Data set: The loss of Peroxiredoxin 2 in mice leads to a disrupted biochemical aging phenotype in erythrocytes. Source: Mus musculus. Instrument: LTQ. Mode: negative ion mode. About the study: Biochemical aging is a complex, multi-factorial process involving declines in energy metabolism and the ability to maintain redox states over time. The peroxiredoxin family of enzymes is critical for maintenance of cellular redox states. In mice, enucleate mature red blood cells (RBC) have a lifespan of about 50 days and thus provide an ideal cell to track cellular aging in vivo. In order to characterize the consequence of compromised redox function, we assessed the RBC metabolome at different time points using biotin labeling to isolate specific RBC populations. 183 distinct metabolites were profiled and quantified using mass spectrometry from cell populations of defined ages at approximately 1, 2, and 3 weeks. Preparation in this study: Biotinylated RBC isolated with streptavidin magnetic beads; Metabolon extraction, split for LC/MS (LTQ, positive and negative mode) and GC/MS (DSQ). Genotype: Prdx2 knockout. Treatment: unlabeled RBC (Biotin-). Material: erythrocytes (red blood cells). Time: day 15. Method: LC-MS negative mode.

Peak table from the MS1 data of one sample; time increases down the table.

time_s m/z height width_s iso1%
392 325.1 1.3e3 4 -
392 408.8 1.1e3 5 -
392 457.2 9.9e2 3 -
394 467.0 9.8e2 3 -
394 379.3 1.4e3 3 -
395 274.4 2.0e3 7 -
395 439.9 1.4e3 4 -
395 442.0 1.2e3 2 -
395 303.3 1.1e3 3 -
396 427.8 1.3e3 2 -
396 328.7 1.6e3 10 -
397 236.7 1.0e3 4 -
397 286.3 1.9e3 7 -
397 329.1 1.9e3 6 -
397 372.7 1.6e3 4 -
397 315.0 1.5e3 5 -
397 366.4 1.1e3 3 -
397 235.1 2.1e3 4 -
397 272.4 1.2e3 6 -
397 308.9 1.1e3 3 -
398 266.4 1.2e3 10 -
398 373.4 1.5e3 5 -
398 378.9 1.5e3 3 -
398 325.2 9.8e2 2 -
399 352.3 1.1e3 6 -
399 476.6 1.0e3 3 -
399 344.6 9.7e2 11 -
399 244.3 2.2e3 11 -
399 315.8 2.0e3 6 -
399 263.1 1.4e3 3 -
400 246.0 5.4e3 47 -
401 295.3 1.6e3 6 -
401 287.2 1.9e3 7 -
401 291.3 1.1e3 2 -
401 312.5 1.1e3 9 -
401 408.9 1.0e3 3 -
402 258.4 2.0e3 4 -
402 261.0 1.8e3 3 -
403 111.2 2.1e3 3 -
403 100.3 6.0e3 2 -
403 118.2 4.6e3 5 -
403 224.1 2.3e3 5 -
404 245.2 2.3e3 6 -
404 268.5 1.4e3 6 -
404 372.9 1.8e3 4 -
405 238.1 1.5e3 6 -
407 379.9 1.1e3 4 -
407 274.4 2.4e3 6 -
407 339.2 1.0e3 2 -
407 285.7 1.5e3 3 -
407 373.3 1.0e3 3 -
408 244.9 1.7e3 5 -
409 314.7 2.1e3 4 -
410 264.3 1.6e3 2 -
410 280.4 1.4e3 3 -
410 406.8 1.0e3 4 -
411 329.7 1.5e3 9 -
411 273.6 1.3e3 4 -
411 352.4 1.0e3 9 -
413 258.9 9.5e3 3 -
413 300.2 3.6e3 9 -
413 222.3 3.4e3 5 -
413 301.1 2.5e3 5 -
413 202.3 2.3e3 10 -
413 329.2 1.9e3 3 -
413 363.2 1.8e3 6 -
413 265.2 1.5e3 4 -
413 293.1 1.5e3 4 -
413 350.3 1.3e3 5 -
413 315.5 1.3e3 13 -
413 330.7 1.3e3 9 -
413 275.4 1.0e3 2 -
413 312.8 1.0e3 2 -
413 272.8 1.9e3 13 -
413 328.7 1.5e3 9 -
413 330.4 1.4e3 10 -
414 245.2 2.7e3 3 -
414 314.9 1.4e3 6 -
414 258.3 1.1e3 2 -
416 372.7 1.2e3 11 -
417 315.7 1.3e3 4 -
417 238.2 1.0e3 3 -
417 298.6 1.2e3 3 -
418 272.3 1.4e3 6 -
418 222.8 3.4e3 6 -
418 236.4 1.2e3 2 -
419 286.7 2.4e3 4 -
419 313.2 1.2e3 5 -
419 303.0 1.1e3 5 -
422 329.1 1.4e3 3 -
422 291.0 1.1e3 6 -
422 430.5 1.1e3 1 -
422 287.3 2.6e3 4 -
422 311.6 1.2e3 5 -
423 245.1 2.6e3 10 -
423 330.6 1.5e3 5 -
423 258.2 1.2e3 13 -
423 333.5 1.2e3 14 -
423 263.1 1.1e3 3 -
423 282.4 2.2e3 18 -
